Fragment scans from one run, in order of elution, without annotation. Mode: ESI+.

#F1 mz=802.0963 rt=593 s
{117.0913, 1000}
{447.2931, 977}
{389.2516, 793}
{175.1335, 771}
{505.3361, 713}
{621.4194, 708}
{563.3770, 698}
{679.4609, 585}
{115.0762, 560}
{737.5040, 521}

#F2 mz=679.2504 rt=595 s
{365.1361, 1000}
{337.1051, 474}
{366.1402, 218}
{338.1086, 106}
{367.1423, 31}

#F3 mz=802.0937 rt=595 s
{800.5390, 1000}
{117.0919, 678}
{175.1339, 675}
{447.2929, 642}
{505.3363, 604}
{389.2527, 534}
{563.3775, 477}
{621.4207, 458}
{115.0765, 432}
{679.4618, 401}

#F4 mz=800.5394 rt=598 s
{800.5394, 1000}
{117.0919, 186}
{175.1329, 145}
{505.3337, 125}
{621.4200, 115}
{87.0445, 111}
{447.2922, 105}
{389.2514, 104}
{115.0758, 99}
{679.4592, 94}

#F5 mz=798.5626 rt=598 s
{117.0913, 1000}
{87.0448, 978}
{175.1338, 853}
{115.0758, 687}
{467.3085, 657}
{795.5435, 611}
{389.2510, 558}
{438.2913, 556}
{621.4162, 541}
{447.2904, 458}

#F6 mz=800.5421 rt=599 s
{800.5388, 1000}
{175.1334, 94}
{117.0919, 94}
{87.0453, 91}
{795.5436, 77}
{505.3355, 77}
{621.4208, 76}
{737.5009, 75}
{447.2937, 71}
{563.3787, 69}

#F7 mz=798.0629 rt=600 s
{117.0916, 1000}
{467.3063, 816}
{175.1323, 781}
{795.5404, 747}
{438.2876, 700}
{447.2914, 660}
{87.0454, 637}
{737.5007, 553}
{505.3370, 529}
{99.0818, 521}

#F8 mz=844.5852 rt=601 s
{844.5834, 1000}
{563.3738, 76}
{447.2934, 71}
{117.0923, 67}
{621.4182, 62}
{505.3362, 57}
{679.4592, 54}
{389.2517, 52}
{737.5033, 48}
{175.1338, 47}

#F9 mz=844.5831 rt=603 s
{844.5839, 1000}
{563.3772, 70}
{447.2930, 69}
{621.4208, 65}
{505.3349, 64}
{679.4615, 61}
{389.2538, 52}
{737.5038, 50}
{117.0919, 49}
{186.1246, 41}

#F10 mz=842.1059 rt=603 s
{175.1339, 1000}
{563.3773, 990}
{679.4595, 926}
{621.4202, 925}
{505.3336, 892}
{447.2937, 853}
{389.2528, 803}
{117.0915, 760}
{737.5018, 646}
{186.1257, 611}

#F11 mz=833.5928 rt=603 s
{117.0917, 1000}
{175.1338, 880}
{447.2950, 796}
{505.3357, 663}
{389.2529, 639}
{621.4212, 619}
{563.3777, 548}
{115.0758, 542}
{233.1754, 537}
{679.4601, 491}

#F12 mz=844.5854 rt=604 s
{844.5836, 1000}
{447.2937, 73}
{563.3777, 71}
{621.4191, 69}
{505.3356, 64}
{389.2523, 53}
{679.4616, 53}
{737.5018, 47}
{117.0913, 46}
{186.1249, 42}

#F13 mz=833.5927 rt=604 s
{117.0920, 1000}
{175.1340, 875}
{447.2928, 859}
{563.3771, 615}
{621.4182, 605}
{505.3361, 587}
{679.4609, 584}
{233.1758, 583}
{389.2509, 577}
{157.1228, 521}

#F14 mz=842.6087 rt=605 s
{563.3780, 1000}
{621.4200, 990}
{505.3363, 984}
{679.4605, 953}
{447.2933, 944}
{117.0917, 904}
{389.2504, 837}
{737.5023, 818}
{175.1334, 790}
{795.5423, 625}

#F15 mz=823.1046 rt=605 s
{117.0921, 1000}
{175.1335, 946}
{108.0872, 729}
{115.0757, 688}
{233.1759, 471}
{157.1224, 471}
{87.0450, 416}
{137.1071, 336}
{99.0810, 328}
{166.1303, 196}

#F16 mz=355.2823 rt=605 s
{355.2828, 1000}
{354.4112, 165}
{354.3747, 82}
{355.3730, 62}
{355.4182, 61}

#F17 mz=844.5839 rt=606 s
{844.5843, 1000}
{563.3778, 70}
{447.2938, 68}
{621.4182, 67}
{505.3353, 63}
{679.4598, 56}
{737.5020, 51}
{389.2514, 49}
{117.0912, 47}
{175.1341, 41}

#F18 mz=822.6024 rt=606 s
{117.0918, 1000}
{175.1341, 882}
{108.0862, 796}
{233.1750, 445}
{157.1230, 426}
{137.1078, 417}
{115.0758, 389}
{87.0454, 327}
{99.0815, 315}
{166.1293, 169}

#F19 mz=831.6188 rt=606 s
{117.0918, 1000}
{829.5604, 941}
{830.0644, 843}
{505.3351, 774}
{175.1336, 757}
{447.2937, 705}
{563.3771, 616}
{233.1753, 561}
{389.2508, 560}
{679.4602, 547}

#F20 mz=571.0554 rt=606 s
{571.0542, 1000}
{174.0738, 109}
{203.0924, 91}
{505.3377, 80}
{447.2904, 69}
{249.0584, 67}
{247.0464, 64}
{389.2576, 59}
{232.1156, 58}
{563.3743, 54}

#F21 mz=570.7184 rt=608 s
{570.7208, 1000}
{174.0736, 101}
{232.1152, 88}
{249.0618, 88}
{337.1041, 84}
{203.0917, 69}
{505.3288, 67}
{447.2929, 65}
{389.2524, 64}
{365.1428, 58}

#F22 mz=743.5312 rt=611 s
{409.2701, 1000}
{505.3320, 930}
{467.3107, 826}
{525.3535, 816}
{438.2889, 805}
{679.4623, 801}
{621.4169, 775}
{447.2956, 764}
{117.0909, 756}
{496.3301, 739}

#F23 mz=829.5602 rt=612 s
{829.5598, 1000}
{117.0920, 224}
{175.1331, 178}
{389.2529, 165}
{115.0766, 159}
{621.4178, 158}
{447.2975, 153}
{233.1754, 142}
{679.4559, 140}
{157.1236, 138}

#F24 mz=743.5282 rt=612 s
{467.3121, 1000}
{117.0908, 851}
{563.3740, 820}
{621.4227, 789}
{737.5004, 770}
{157.1215, 753}
{438.2902, 753}
{409.2676, 746}
{525.3499, 742}
{505.3340, 709}

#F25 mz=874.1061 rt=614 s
{874.1057, 1000}
{872.5991, 119}
{117.0915, 70}
{621.4161, 67}
{447.2949, 64}
{737.5013, 64}
{505.3347, 63}
{175.1333, 63}
{563.3761, 62}
{679.4593, 57}

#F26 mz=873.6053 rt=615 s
{873.6042, 1000}
{563.3768, 84}
{117.0912, 83}
{505.3349, 73}
{447.2943, 72}
{737.5042, 70}
{621.4172, 69}
{679.4615, 61}
{389.2507, 55}
{175.1343, 51}

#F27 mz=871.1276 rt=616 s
{117.0916, 1000}
{679.4609, 953}
{175.1329, 937}
{447.2928, 927}
{563.3769, 914}
{505.3340, 874}
{621.4170, 818}
{737.4984, 709}
{233.1756, 651}
{389.2505, 564}

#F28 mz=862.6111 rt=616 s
{117.0911, 1000}
{175.1337, 812}
{157.1226, 656}
{447.2928, 642}
{563.3759, 623}
{115.0757, 561}
{621.4224, 557}
{233.1757, 553}
{389.2503, 551}
{679.4608, 523}

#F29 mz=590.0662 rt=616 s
{590.0662, 1000}
{447.2892, 64}
{249.0638, 60}
{174.0720, 58}
{563.3749, 55}
{203.0967, 54}
{505.3349, 53}
{389.2531, 49}
{365.1477, 41}
{232.1141, 40}

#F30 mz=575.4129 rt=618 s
{575.4154, 1000}
{117.0911, 556}
{175.1330, 495}
{108.0862, 467}
{337.1076, 458}
{87.0449, 339}
{447.2917, 333}
{137.1077, 317}
{389.2501, 288}
{115.0759, 230}

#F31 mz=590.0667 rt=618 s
{590.0673, 1000}
{447.2913, 62}
{203.0945, 60}
{389.2520, 60}
{505.3348, 59}
{563.3743, 58}
{249.0628, 49}
{174.0734, 47}
{365.1434, 42}
{232.1145, 39}

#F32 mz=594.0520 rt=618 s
{590.7358, 1000}
{591.0692, 581}
{174.0732, 257}
{590.4029, 239}
{591.4026, 238}
{249.0628, 180}
{563.3743, 173}
{203.0948, 153}
{209.0340, 136}
{365.1474, 131}

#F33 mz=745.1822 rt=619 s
{745.1807, 1000}
{467.3134, 130}
{447.2933, 119}
{117.0916, 116}
{438.2894, 105}
{679.4604, 87}
{409.2659, 87}
{737.5027, 85}
{175.1335, 82}
{505.3322, 81}

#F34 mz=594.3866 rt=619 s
{591.0682, 1000}
{174.0727, 590}
{591.4048, 460}
{563.3790, 424}
{249.0619, 414}
{307.1021, 358}
{365.1451, 346}
{232.1134, 342}
{590.7412, 334}
{447.2939, 319}

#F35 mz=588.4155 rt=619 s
{174.0738, 1000}
{232.1149, 980}
{203.0937, 974}
{505.3366, 875}
{389.2495, 811}
{447.2947, 766}
{249.0609, 689}
{117.0922, 553}
{261.1349, 528}
{175.0705, 473}

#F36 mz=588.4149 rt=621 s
{174.0735, 1000}
{389.2516, 901}
{232.1144, 893}
{447.2967, 893}
{117.0931, 887}
{203.0925, 850}
{505.3362, 833}
{204.0933, 681}
{365.1408, 580}
{438.2888, 570}

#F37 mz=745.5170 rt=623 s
{745.5156, 1000}
{409.2658, 158}
{438.2915, 148}
{467.3085, 142}
{525.3536, 131}
{496.3323, 129}
{737.5007, 122}
{389.2521, 118}
{467.8145, 114}
{505.3347, 112}

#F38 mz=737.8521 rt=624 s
{117.0920, 1000}
{505.3364, 883}
{447.2944, 851}
{389.2529, 792}
{438.2884, 756}
{563.3762, 710}
{409.2676, 700}
{679.4604, 683}
{175.1331, 669}
{233.1759, 609}

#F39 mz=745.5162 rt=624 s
{745.5154, 1000}
{438.2905, 192}
{409.2691, 189}
{496.3278, 187}
{467.3097, 163}
{447.2919, 163}
{737.5005, 130}
{679.4585, 126}
{380.2484, 124}
{389.2537, 121}

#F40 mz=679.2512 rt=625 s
{365.1370, 1000}
{337.1062, 480}
{366.1400, 221}
{338.1086, 106}

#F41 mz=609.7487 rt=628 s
{609.7490, 1000}
{447.2915, 110}
{174.0725, 86}
{505.3319, 81}
{563.3744, 71}
{389.2527, 64}
{117.0911, 53}
{203.0950, 51}
{380.2469, 51}
{247.0491, 46}

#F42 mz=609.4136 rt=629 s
{609.4150, 1000}
{447.2942, 71}
{505.3359, 63}
{389.2519, 61}
{563.3774, 50}
{232.1154, 41}
{249.0616, 40}
{467.3081, 36}
{174.0740, 34}
{203.0924, 32}

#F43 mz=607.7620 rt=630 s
{447.2935, 1000}
{389.2503, 911}
{505.3328, 834}
{563.3765, 753}
{174.0741, 736}
{117.0924, 663}
{438.2855, 574}
{175.1344, 530}
{203.0936, 490}
{249.0644, 409}

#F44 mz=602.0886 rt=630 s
{447.2937, 1000}
{389.2500, 797}
{409.2683, 591}
{505.3366, 572}
{380.2483, 513}
{438.2893, 511}
{117.0901, 408}
{351.2257, 399}
{563.3782, 380}
{371.2411, 354}

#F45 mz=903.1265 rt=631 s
{903.1276, 1000}
{679.4620, 90}
{621.4183, 87}
{447.2921, 81}
{901.6223, 74}
{389.2518, 70}
{737.5077, 70}
{563.3759, 70}
{505.3345, 69}
{117.0920, 54}

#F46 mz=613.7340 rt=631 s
{610.4188, 1000}
{610.0840, 586}
{610.7501, 355}
{174.0726, 313}
{249.0630, 297}
{203.0940, 265}
{232.1138, 237}
{563.3760, 219}
{307.1054, 212}
{365.1439, 200}

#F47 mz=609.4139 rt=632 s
{609.4147, 1000}
{447.2946, 91}
{505.3369, 74}
{563.3763, 70}
{389.2525, 63}
{174.0732, 54}
{203.0929, 53}
{232.1138, 46}
{438.2896, 44}
{117.0918, 39}

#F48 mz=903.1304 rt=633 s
{903.1270, 1000}
{679.4612, 78}
{621.4187, 75}
{447.2939, 74}
{563.3771, 72}
{117.0915, 72}
{737.5023, 67}
{505.3357, 66}
{175.1336, 57}
{795.5439, 54}

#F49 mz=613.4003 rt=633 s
{610.0826, 1000}
{610.4174, 672}
{609.7490, 366}
{610.7519, 221}
{174.0726, 153}
{249.0619, 126}
{505.3366, 113}
{203.0936, 109}
{232.1156, 100}
{307.1031, 98}

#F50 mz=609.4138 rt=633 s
{609.4139, 1000}
{389.2490, 82}
{505.3338, 82}
{447.2932, 78}
{563.3784, 65}
{174.0728, 58}
{203.0938, 55}
{232.1141, 50}
{438.2913, 38}
{117.0915, 36}

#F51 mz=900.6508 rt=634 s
{563.3779, 1000}
{117.0912, 989}
{621.4191, 972}
{737.5046, 917}
{447.2910, 797}
{175.1334, 793}
{505.3336, 787}
{679.4615, 760}
{157.1044, 651}
{389.2535, 641}

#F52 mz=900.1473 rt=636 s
{175.1336, 1000}
{117.0902, 926}
{621.4193, 887}
{447.2951, 845}
{505.3357, 809}
{679.4625, 803}
{563.3748, 739}
{233.1747, 626}
{157.1234, 596}
{737.5042, 575}

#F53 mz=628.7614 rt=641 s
{628.7609, 1000}
{447.2939, 111}
{505.3359, 105}
{563.3754, 78}
{389.2537, 77}
{621.4186, 68}
{117.0909, 62}
{409.2686, 52}
{175.1351, 47}
{496.3297, 47}

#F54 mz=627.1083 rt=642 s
{389.2506, 1000}
{447.2943, 945}
{505.3326, 911}
{621.4186, 903}
{438.2871, 852}
{563.3762, 798}
{117.0927, 780}
{467.3112, 706}
{409.2693, 580}
{380.2459, 578}

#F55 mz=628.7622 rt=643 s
{628.7615, 1000}
{447.2935, 94}
{563.3788, 86}
{505.3357, 83}
{389.2521, 77}
{621.4178, 75}
{438.2885, 63}
{467.3112, 53}
{174.0722, 46}
{117.0920, 45}

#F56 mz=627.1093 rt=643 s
{447.2935, 1000}
{505.3329, 757}
{621.4160, 741}
{389.2526, 623}
{117.0921, 586}
{563.3757, 523}
{496.3279, 504}
{624.0343, 484}
{438.2861, 459}
{380.2445, 452}

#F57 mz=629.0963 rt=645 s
{629.0964, 1000}
{447.2917, 85}
{563.3777, 83}
{621.4204, 83}
{389.2520, 81}
{505.3340, 79}
{117.0915, 56}
{438.2876, 53}
{409.2671, 51}
{467.3107, 45}

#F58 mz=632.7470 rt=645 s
{629.4315, 1000}
{629.7662, 606}
{629.0964, 597}
{630.0983, 201}
{232.1141, 105}
{203.0935, 100}
{249.0632, 99}
{174.0721, 95}
{621.4179, 87}
{563.3774, 82}

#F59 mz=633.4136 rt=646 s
{629.7654, 1000}
{232.1156, 708}
{621.4182, 697}
{249.0632, 675}
{630.0999, 658}
{563.3718, 595}
{174.0728, 591}
{307.1061, 571}
{365.1450, 570}
{203.0937, 553}

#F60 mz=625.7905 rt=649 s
{623.0312, 1000}
{622.0297, 589}
{447.2944, 440}
{505.3344, 380}
{438.2887, 334}
{563.3751, 331}
{621.4191, 326}
{409.2670, 305}
{389.2492, 286}
{496.3305, 239}

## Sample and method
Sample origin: Homo sapiens
MS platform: maXis
Preparation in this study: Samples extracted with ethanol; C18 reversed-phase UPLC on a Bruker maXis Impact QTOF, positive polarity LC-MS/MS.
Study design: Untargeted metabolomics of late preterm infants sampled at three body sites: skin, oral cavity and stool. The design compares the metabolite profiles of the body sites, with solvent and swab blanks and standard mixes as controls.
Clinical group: healthy late preterm infant
Material: oral cavity swab
Method: C18 RP-UPLC maXis Impact positive mode
